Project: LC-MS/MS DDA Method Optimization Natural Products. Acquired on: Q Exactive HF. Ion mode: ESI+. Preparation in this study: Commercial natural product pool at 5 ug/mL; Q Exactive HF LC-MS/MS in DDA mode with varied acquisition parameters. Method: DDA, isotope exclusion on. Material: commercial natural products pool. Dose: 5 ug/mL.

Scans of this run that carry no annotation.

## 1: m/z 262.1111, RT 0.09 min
239.0950 1000
239.0673 36
221.0849 129
218.7615 115
116.1481 36
91.0579 562
73.0474 461

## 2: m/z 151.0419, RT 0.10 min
151.0420 1000
123.0804 328
109.1014 391
109.0649 257
100.9359 487
95.0858 483
93.0703 208
93.0545 315
93.0374 197
91.0583 222
81.0704 357
75.0444 270
73.0474 188
58.0632 195
54.0535 176

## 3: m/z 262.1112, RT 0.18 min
260.1651 37
239.0952 1000
221.0842 112
91.0580 583
73.0475 501

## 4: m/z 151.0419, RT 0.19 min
151.0417 1000
123.0810 251
109.1016 331
109.0649 344
106.9974 205
105.0704 241
100.9360 428
95.0860 732
93.0548 355
91.0582 300
81.0706 234
75.0443 339
75.0267 241
73.0474 329
67.0549 291

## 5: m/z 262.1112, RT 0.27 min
239.0951 1000
221.0844 123
147.9138 33
91.0578 500
75.0268 33
73.0475 442

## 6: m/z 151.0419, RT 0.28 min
151.0420 1000
109.1016 471
109.0654 291
105.0713 277
100.9363 687
95.0862 739
95.0338 247
93.0549 313
93.0374 369
81.0707 312
78.0551 224
75.0446 457
51.9599 262

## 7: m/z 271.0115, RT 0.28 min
224.2978 1000
101.9599 742
55.0694 794

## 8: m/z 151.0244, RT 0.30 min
151.0244 1000
146.0304 222
140.9827 278
133.1031 178
128.0193 422
123.0810 432
117.9664 433
116.9667 280
109.1017 224
109.0648 202
105.0705 331
100.0242 181
95.0861 526
93.0707 184
81.9457 256
73.0476 186
70.0102 170
67.0550 263
56.9837 160

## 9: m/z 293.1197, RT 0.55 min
293.1196 1000
276.0932 188
275.1103 32
217.0569 30
206.0877 25
191.0607 10
191.0405 337
183.0236 21
167.0784 10
165.9978 15
165.0137 20
149.0300 345
134.0189 117
133.0114 23
132.0034 145
131.0193 26
130.0239 13
104.0087 13
87.9776 11
77.9695 34
68.0501 18
62.9825 47

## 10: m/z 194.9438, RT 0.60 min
194.9436 1000
184.9573 40
176.9332 105
166.9458 78
136.0475 35
116.9654 29
89.0602 85

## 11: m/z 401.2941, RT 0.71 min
303.3177 38
216.7852 118
216.7594 37
183.1626 144
147.1853 26
74.0970 1000
61.0114 21

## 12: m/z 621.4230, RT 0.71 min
221.7419 62
220.8465 35
185.1598 114
183.1626 571
147.1857 99
74.0970 1000
69.0675 31

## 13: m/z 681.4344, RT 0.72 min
561.8789 27
503.4803 26
352.2392 46
303.3507 27
243.1739 554
236.1894 31
147.1857 41
74.0970 1000

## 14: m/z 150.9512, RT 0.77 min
150.9512 196
139.0163 24
138.9512 181
135.9277 129
120.9409 227
117.9175 44
114.0740 38
109.0152 177
108.0167 33
105.9173 59
102.9306 36
91.0579 1000
90.9480 88
75.0269 33
73.0475 752
72.9378 163
71.9301 34
70.9588 36
63.0073 37
62.0191 29
61.0114 785
55.9351 28

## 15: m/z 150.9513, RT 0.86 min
150.9512 215
138.9510 215
135.9281 146
134.1102 35
133.1051 36
128.0192 102
120.9409 275
117.9173 39
105.9175 46
105.0702 37
105.0035 41
102.9303 65
100.0249 81
95.0859 41
91.0579 1000
90.9483 94
87.9069 47
73.0475 695
72.9377 222
71.9299 56
70.9587 46
61.0114 737

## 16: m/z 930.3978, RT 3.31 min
340.1132 1000
303.3351 70
230.0399 474
216.9204 68
216.8951 164
212.0296 209
186.0505 254
141.8448 33
135.8647 33

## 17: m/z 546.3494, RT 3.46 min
520.5002 72
303.3221 149
237.9080 75
91.0216 68
74.0971 1000
70.0262 63
57.0706 64

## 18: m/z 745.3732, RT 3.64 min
355.2015 1000
224.1280 30
212.1283 165
144.0809 297

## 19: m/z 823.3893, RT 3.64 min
355.2014 1000
303.3253 32
212.1284 163
148.0544 23
147.8709 28
144.0810 275

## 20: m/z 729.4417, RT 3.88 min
685.7416 74
576.3986 81
503.3015 116
434.3924 64
303.3357 112
216.8937 192
216.8664 267
167.1770 67
98.9245 56
89.0600 88
74.0971 1000
57.0708 78
52.0132 54
51.0398 55

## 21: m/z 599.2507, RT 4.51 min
599.2507 1000
555.2213 176
466.1723 151
282.7590 52
273.1392 74
261.1393 57
56.0428 59

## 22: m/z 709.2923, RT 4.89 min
515.4408 43
354.1278 52
332.1463 515
303.3468 90
303.3111 102
244.0557 1000
212.0289 150
99.1163 40
90.9772 955
62.9824 126

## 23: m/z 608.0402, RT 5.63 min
396.0204 73
358.9842 77
354.9900 1000
330.9899 734
326.9948 875
312.9806 360
311.0002 867
299.0021 92
220.8898 147
220.8664 70
146.0431 55
89.0604 83
74.0968 89
57.0806 52

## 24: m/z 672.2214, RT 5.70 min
426.0614 141
346.0869 32
346.0377 684
345.0437 25
344.0208 175
329.0107 1000
328.0140 44
303.3227 47
303.0316 138
302.0238 267
301.0159 696
299.0180 31
291.1725 40
287.0012 40
263.1053 28
259.9900 29
248.0948 194
222.1134 83
221.1087 25
220.0998 66
219.0923 33
207.0691 33

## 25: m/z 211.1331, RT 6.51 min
211.1315 1000
165.1279 106
153.0912 862
151.1118 160
141.0911 88
133.1015 78
127.0753 78
125.0965 228
123.0807 931
111.0441 221
109.0652 85
98.0602 73
95.0864 73
86.0969 72
71.0498 170
70.0659 60
65.9270 60

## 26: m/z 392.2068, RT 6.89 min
319.1176 201
287.0908 21
251.0915 110
181.0497 231
165.0547 130
74.0971 1000
69.0341 64
57.0706 104

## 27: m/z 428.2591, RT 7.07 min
428.2578 1000
413.2348 470
316.1703 66
302.1539 69
219.9857 177
204.0735 110
203.0714 180
182.0531 87
181.0494 224
74.0970 87

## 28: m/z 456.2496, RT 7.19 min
219.2786 85
219.2533 108
138.1226 48
74.0971 1000
57.0706 136

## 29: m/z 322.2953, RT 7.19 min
303.3379 103
299.0624 97
153.0876 35
132.1372 45
74.0970 1000
57.0706 106

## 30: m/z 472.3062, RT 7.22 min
303.3306 167
289.2926 61
253.8482 64
135.9878 65
74.0971 1000
57.0705 117

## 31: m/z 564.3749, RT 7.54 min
449.4248 20
303.3379 32
217.1604 129
89.0607 26
74.0971 1000
57.0707 101

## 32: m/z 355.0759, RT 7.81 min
355.0721 205
325.0198 60
323.0435 64
303.3444 52
287.0502 351
259.0553 50
218.7745 100
217.0075 729
165.0548 909
69.0342 1000

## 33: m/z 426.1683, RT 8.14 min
353.0792 140
335.0676 74
320.0441 33
303.3217 35
255.0420 509
255.0110 21
215.0106 34
74.0971 1000
57.0706 103

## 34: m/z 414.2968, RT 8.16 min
281.1797 59
218.9798 213
130.0869 403
74.0971 1000
70.0659 121
57.0705 108

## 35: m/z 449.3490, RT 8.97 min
449.3495 21
376.2597 966
302.1873 79
293.1866 38
292.2028 33
209.1289 28
74.0971 1000
57.0706 113

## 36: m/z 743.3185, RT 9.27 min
743.3171 1000
703.1168 32
646.2625 104
476.1899 42
407.1679 113
303.3132 68
148.0886 35
84.0816 37
79.0264 35
60.8962 33

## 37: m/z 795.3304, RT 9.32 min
749.3255 66
727.3427 1000
699.3481 29
630.2870 137
584.2852 193
559.2512 25
541.2418 72
513.2491 47
482.1980 40
474.2018 112
460.2184 74
413.1769 54
391.1954 162
377.1458 25
363.1647 37
317.1591 49
294.1434 105
248.1382 23
205.0948 30
160.0345 51
121.0653 42
114.0554 23

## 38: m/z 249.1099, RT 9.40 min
234.1034 1000
233.0960 50
231.1167 161
225.0658 89
221.1327 558
221.0951 104
221.0711 132
220.0889 59
219.8169 189
219.0795 257
216.0935 194
214.1638 53
207.1163 206
206.1093 577
197.0716 125
193.1019 148
192.0929 88
191.0854 126
180.0448 293
178.0782 58
58.9255 48

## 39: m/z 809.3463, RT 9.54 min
765.9232 31
763.3330 68
761.2932 30
741.3580 1000
630.2856 151
584.2872 161
559.2526 45
558.2640 43
541.2426 57
513.2499 31
474.2124 98
427.1909 38
405.2098 162
377.1484 52
363.1644 49
317.1610 33
294.1422 78
243.7722 29
234.9749 40
205.0956 43
174.0511 50
112.0276 35

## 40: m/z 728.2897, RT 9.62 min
432.2354 1000
404.2397 372
372.2138 401
318.2039 515
254.0009 63
248.1237 144
239.9534 54
190.0843 287

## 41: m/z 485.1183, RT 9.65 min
417.1309 569
303.3387 35
255.9460 21
217.8414 122
213.8240 23
90.9772 1000
74.0971 63

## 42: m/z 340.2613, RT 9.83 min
303.3242 35
207.2258 25
155.0467 39
98.9847 470
91.9691 22
76.9423 21
74.0971 1000
66.0531 27
57.0705 99

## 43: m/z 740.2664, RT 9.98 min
740.2666 740
708.2372 222
681.2519 559
680.2445 1000
648.2193 253
595.2163 397
594.2093 409
568.1548 117
525.1371 117
510.1144 244
468.1028 346
467.0948 364
439.1006 462
438.0928 443
410.0592 152
360.0469 124
318.0352 491
317.0277 545
316.0199 349
303.0216 113
302.0167 113
301.0098 134

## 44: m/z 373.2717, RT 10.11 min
373.2730 1000
368.8805 66
108.0862 55
101.9069 57
88.8946 58
73.9176 67

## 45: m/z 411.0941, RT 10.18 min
411.0939 1000
343.2216 110
303.3304 50
138.9283 32
109.9077 36

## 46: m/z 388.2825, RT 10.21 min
388.2848 1000
303.3477 87
303.3120 169
297.1898 55
184.8895 362
81.9037 54
74.0972 130

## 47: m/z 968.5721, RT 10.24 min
968.5701 1000
940.5641 148
936.5406 223
811.4973 327
535.2872 76
502.2784 560
489.2837 773
474.2805 161
459.2745 154
457.2540 159
409.2333 79
345.2041 461
220.1779 156
195.0628 391
180.0625 293
152.0682 178
67.0780 52

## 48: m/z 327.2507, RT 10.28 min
327.2504 1000
171.1853 32
129.0728 29
118.0325 59
95.0164 385
90.9771 75
89.0603 34
77.0061 144
69.0707 34

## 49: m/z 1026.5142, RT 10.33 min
958.5259 29
636.3129 239
626.2657 29
618.2992 27
596.3177 89
570.2781 40
502.2765 32
451.2431 117
437.2303 25
436.1855 47
429.2614 389
427.2483 37
419.2173 248
397.2350 1000
240.0220 31
236.0288 28
214.0451 128
213.0375 120
202.0456 142
174.0509 180
172.0348 70
131.0081 48

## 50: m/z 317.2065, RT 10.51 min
317.2066 994
104.9926 104
95.0871 23
89.9454 21
65.0610 20
62.9824 1000

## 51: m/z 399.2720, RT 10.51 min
315.1572 1000
303.3152 366
300.8026 192
261.0369 237
78.1112 185
74.0969 284
62.9825 261
57.0711 215

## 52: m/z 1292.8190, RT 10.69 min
1224.8313 1000
1206.8206 62
1196.8365 58
1134.7235 414
1112.7415 239
1084.7446 115
1013.7149 25
939.5999 22
886.5992 21
858.5777 26
832.5620 29
787.5411 21
705.4651 24
646.4283 47
575.3870 34
561.3735 25
490.3365 21
136.0875 45

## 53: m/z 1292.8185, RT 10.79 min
1224.8317 1000
1206.8141 56
1196.8378 42
1134.7235 413
1112.7412 227
1084.7469 80
939.5951 20
886.6060 21
832.5659 20
646.4246 29
575.3903 29
377.2536 22
136.0876 46

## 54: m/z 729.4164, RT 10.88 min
729.4166 1000
711.4042 40
697.3906 363
679.3794 136
661.3636 18
501.3191 26
493.3163 26
483.3145 43
461.2884 78
445.2569 12
443.2816 10
389.2305 30
303.3228 16
241.0771 10
219.0605 11
218.1517 34
187.0345 24
143.0444 16
129.1472 10
81.0440 43
74.0971 50
62.9824 12

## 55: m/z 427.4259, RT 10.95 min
303.3190 116
256.1567 58
255.8001 57
216.8768 320
216.8517 85
173.7894 54
114.9632 54
78.0075 47
74.0970 1000
57.0706 98

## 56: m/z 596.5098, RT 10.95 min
584.8801 41
343.1821 38
303.3440 50
217.2220 184
192.0267 35
150.9769 37
74.0971 1000
62.9912 34
58.0752 36
57.0705 135

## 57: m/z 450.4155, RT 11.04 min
303.3246 118
258.1086 39
246.7672 41
222.8378 42
74.0971 1000
57.0705 114

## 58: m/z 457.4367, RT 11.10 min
401.2261 42
338.3430 32
316.3295 29
303.3284 44
293.9478 33
171.0146 40
74.0971 1000
57.0706 94

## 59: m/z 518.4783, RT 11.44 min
303.3145 48
301.2347 35
217.1892 246
88.9213 32
74.0971 1000
64.9779 42
57.0705 81

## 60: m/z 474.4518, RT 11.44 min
303.3295 160
276.1003 39
135.0027 118
110.1221 32
74.0971 1000
57.0707 94

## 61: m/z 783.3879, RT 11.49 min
737.3837 610
737.2471 29
715.4011 1000
697.3917 98
553.2693 32
535.2631 217
517.2471 31
513.2806 198
495.2708 196
479.2990 30
303.3262 90
299.1585 65
259.0903 26
227.0266 21
219.0607 33
81.9294 25
62.9824 28

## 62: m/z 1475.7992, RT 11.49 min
737.3821 744
719.3680 28
715.4005 1000
697.3901 86
535.2618 137
513.2797 107
495.2690 99
303.3278 24

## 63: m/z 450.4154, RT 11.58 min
378.2923 61
370.3017 101
304.2574 54
303.3382 56
218.2571 203
201.8332 58
74.0971 1000
64.9780 66
57.0705 62
